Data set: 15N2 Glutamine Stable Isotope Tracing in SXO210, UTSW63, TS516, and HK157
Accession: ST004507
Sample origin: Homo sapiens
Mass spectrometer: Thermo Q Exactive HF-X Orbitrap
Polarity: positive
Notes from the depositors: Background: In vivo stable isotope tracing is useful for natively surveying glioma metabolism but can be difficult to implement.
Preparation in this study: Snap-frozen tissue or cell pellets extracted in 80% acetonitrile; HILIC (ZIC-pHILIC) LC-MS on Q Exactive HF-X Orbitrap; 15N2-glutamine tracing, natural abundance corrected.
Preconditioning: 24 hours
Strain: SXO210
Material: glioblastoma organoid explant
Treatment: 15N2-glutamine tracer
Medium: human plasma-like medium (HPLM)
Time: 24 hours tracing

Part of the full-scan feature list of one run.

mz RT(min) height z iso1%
91.054 10.80 3.6e5 - -
132.076 10.80 9.1e4 - -
240.094 10.80 4.7e4 - -
127.086 10.80 4.7e4 - -
97.065 10.80 4.3e4 - -
198.185 10.80 4.1e4 - -
140.037 10.80 3.1e4 - -
226.971 10.82 1.7e5 - -
400.886 10.82 5.8e4 - -
242.945 10.82 5.7e4 - -
416.859 10.82 5.7e4 - -
100.039 10.82 4.9e4 - -
296.101 10.82 4.9e4 - -
140.118 10.82 4.4e4 - -
351.936 10.82 4.0e4 - -
96.922 10.82 3.9e4 - -
225.196 10.82 3.8e4 - -
252.023 10.82 3.6e4 - -
359.027 10.82 3.6e4 - -
223.080 10.82 3.2e4 - -
210.997 10.84 3.0e5 - -
142.948 10.84 1.1e5 - -
103.956 10.84 4.7e4 - -
264.927 10.86 5.4e4 - -
184.919 10.86 4.8e4 - -
154.005 10.86 4.6e4 - -
162.899 10.86 3.5e4 - -
144.927 10.88 5.1e5 - -
447.120 10.88 1.5e5 - -
115.094 10.88 4.7e4 - -
196.117 10.88 4.1e4 - -
288.945 10.88 3.3e4 - -
146.925 10.88 3.1e4 - -
212.088 10.90 1.4e5 - -
164.930 10.90 4.9e4 - -
235.079 10.90 4.8e4 - -
186.112 10.90 3.8e4 - -
320.872 10.92 6.2e4 - -
206.128 10.92 4.9e4 - -
244.932 10.92 4.8e4 - -
126.066 10.92 3.8e4 - -
82.052 10.92 3.3e4 - -
280.982 10.92 3.2e4 - -
124.087 10.94 4.7e5 - -
104.107 10.94 3.3e5 - -
132.076 10.94 1.3e5 - -
104.992 10.94 7.9e4 - -
222.083 10.94 5.3e4 - -
139.018 10.94 4.4e4 - -
72.081 10.94 3.7e4 - -
264.010 10.94 3.4e4 - -
188.128 10.94 3.4e4 - -
198.007 10.94 3.2e4 - -
266.151 10.94 3.1e4 - -
159.076 10.96 4.1e4 - -
94.929 10.98 1.1e5 - -
212.104 10.98 7.1e4 - -
112.075 10.98 6.6e4 - -
347.334 10.98 5.6e4 - -
278.902 10.98 4.4e4 - -
194.081 10.98 4.3e4 - -
165.065 10.98 4.2e4 - -
503.375 10.98 3.4e4 - -
250.891 10.98 3.2e4 - -
354.284 11.00 9.4e4 - -
465.145 11.00 6.5e4 - -
127.086 11.00 5.6e4 - -
212.077 11.00 4.5e4 - -
590.423 11.02 7.1e4 - -
398.849 11.02 6.7e4 - -
166.086 11.02 4.6e4 - -
236.148 11.02 4.6e4 - -
100.039 11.02 4.3e4 - -
209.153 11.02 3.5e4 - -
212.152 11.03 1.0e5 - -
300.200 11.03 4.2e4 - -
212.113 11.03 4.0e4 - -
94.065 11.05 6.0e4 - -
73.028 11.05 4.6e4 - -
199.998 11.05 4.3e4 - -
131.117 11.05 4.0e4 - -
266.864 11.05 3.2e4 - -
212.089 11.07 1.4e5 - -
225.247 11.07 1.1e5 - -
189.159 11.07 7.9e4 - -
226.143 11.07 6.0e4 - -
252.048 11.07 4.8e4 - -
476.304 11.07 3.4e4 - -
357.007 11.07 3.4e4 - -
356.069 11.09 3.2e4 - -
160.901 11.11 2.4e5 - -
386.152 11.11 6.0e4 - -
433.329 11.11 5.7e4 - -
332.047 11.11 4.7e4 - -
156.980 11.11 4.2e4 - -
200.968 11.11 4.0e4 - -
147.983 11.11 3.7e4 - -
466.138 11.11 3.6e4 - -
227.183 11.13 3.1e4 - -
134.081 11.17 3.3e4 - -
